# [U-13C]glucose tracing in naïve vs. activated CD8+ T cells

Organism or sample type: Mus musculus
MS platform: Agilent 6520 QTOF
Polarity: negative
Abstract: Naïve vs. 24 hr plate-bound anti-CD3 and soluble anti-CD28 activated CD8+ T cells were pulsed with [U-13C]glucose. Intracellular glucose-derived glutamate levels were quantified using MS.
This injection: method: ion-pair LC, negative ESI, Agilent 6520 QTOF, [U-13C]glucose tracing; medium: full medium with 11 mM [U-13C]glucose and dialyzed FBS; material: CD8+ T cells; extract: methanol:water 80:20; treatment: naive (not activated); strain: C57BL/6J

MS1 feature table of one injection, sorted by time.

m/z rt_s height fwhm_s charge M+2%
339.008 138 1.5e3 6 - -
170.992 138 1.2e3 4 - -
285.008 138 1.1e3 5 - -
411.012 138 1.1e3 2 - -
391.008 138 1.4e3 2 - -
161.045 138 1.3e3 18 - -
439.017 138 1.3e3 14 - -
369.010 138 1.2e3 7 - -
218.104 138 1.4e3 10 - -
307.007 138 1.3e3 2 - -
435.015 138 1.3e3 20 - -
377.006 138 1.2e3 4 - -
481.013 138 1.1e3 5 - -
241.008 139 1.9e3 21 - -
379.002 139 1.5e3 11 - -
423.009 139 1.5e3 7 - -
264.999 139 1.3e3 9 - -
389.011 139 1.2e3 6 - -
180.991 139 1.2e3 4 - -
337.015 139 1.3e3 11 - -
451.014 139 1.2e3 7 - -
413.009 140 1.3e3 3 - -
401.010 140 1.2e3 2 - -
431.013 140 1.2e3 9 - -
353.015 140 1.1e3 1 - -
293.180 140 1.1e3 5 - -
257.000 140 1.1e3 5 - -
355.014 140 1.9e3 3 - -
417.017 140 1.5e3 12 - -
321.013 140 1.2e3 3 - -
357.007 141 1.8e3 7 - -
403.016 141 1.2e3 4 - -
325.006 141 1.6e3 13 - -
337.019 141 1.4e3 2 - -
328.999 141 1.2e3 4 - -
335.006 141 1.1e3 4 - -
146.967 141 2.9e3 17 - -
223.014 141 1.2e3 2 - -
276.999 142 1.9e3 14 - -
453.011 142 1.2e3 5 - -
246.999 142 1.2e3 2 - -
301.010 142 1.6e3 4 - -
473.018 142 1.2e3 2 - -
195.811 142 1.1e3 1 - -
345.001 142 1.1e3 5 - -
289.010 142 1.4e3 2 - -
355.016 142 1.7e3 3 - -
274.999 142 1.1e3 9 - -
455.013 143 1.5e3 10 - -
371.011 143 1.1e3 6 - -
337.014 143 1.4e3 2 - -
441.011 143 1.2e3 7 - -
299.004 143 1.1e3 6 - -
357.003 143 1.7e3 2 - -
405.014 143 1.6e3 14 1 -
273.016 143 1.5e3 11 - -
359.001 143 1.4e3 2 - -
216.990 143 1.1e3 3 - -
445.014 143 1.1e3 6 - -
278.994 143 1.4e3 3 - -
395.007 143 1.3e3 6 - -
289.008 143 1.3e3 8 - -
453.017 143 1.2e3 9 - -
457.014 143 1.2e3 6 - -
421.015 143 1.2e3 4 - -
389.011 143 1.1e3 5 - -
397.011 143 1.3e3 12 1 -
389.005 143 1.3e3 5 - -
345.007 143 1.2e3 7 - -
383.014 144 1.3e3 4 - -
331.003 144 1.1e3 4 - -
134.894 144 1.5e3 19 - -
337.010 144 1.4e3 4 - -
419.017 144 1.4e3 15 - -
349.008 144 1.1e3 3 - -
381.008 144 1.2e3 9 - -
150.999 144 1.2e3 12 - -
327.007 144 1.2e3 3 - -
229.001 144 1.1e3 7 - -
197.964 144 2.1e3 20 - -
387.016 144 1.5e3 23 - -
335.001 144 1.1e3 3 - -
295.002 144 1.1e3 18 - -
429.015 144 1.1e3 6 - -
285.003 144 1.1e3 11 - -
321.007 145 1.4e3 7 - -
433.020 145 1.2e3 3 - -
411.008 145 1.2e3 11 - -
355.011 145 2.0e3 15 1 85
375.007 145 1.8e3 30 - -
378.999 145 1.5e3 2 - -
421.019 145 1.3e3 3 - -
197.809 145 1.2e3 25 - -
399.015 145 1.2e3 7 - -
330.999 145 1.2e3 2 - -
401.016 145 1.3e3 24 - -
465.023 145 1.2e3 4 - -
435.017 145 1.2e3 2 - -
313.007 145 1.1e3 11 - -
437.016 145 1.6e3 9 - -
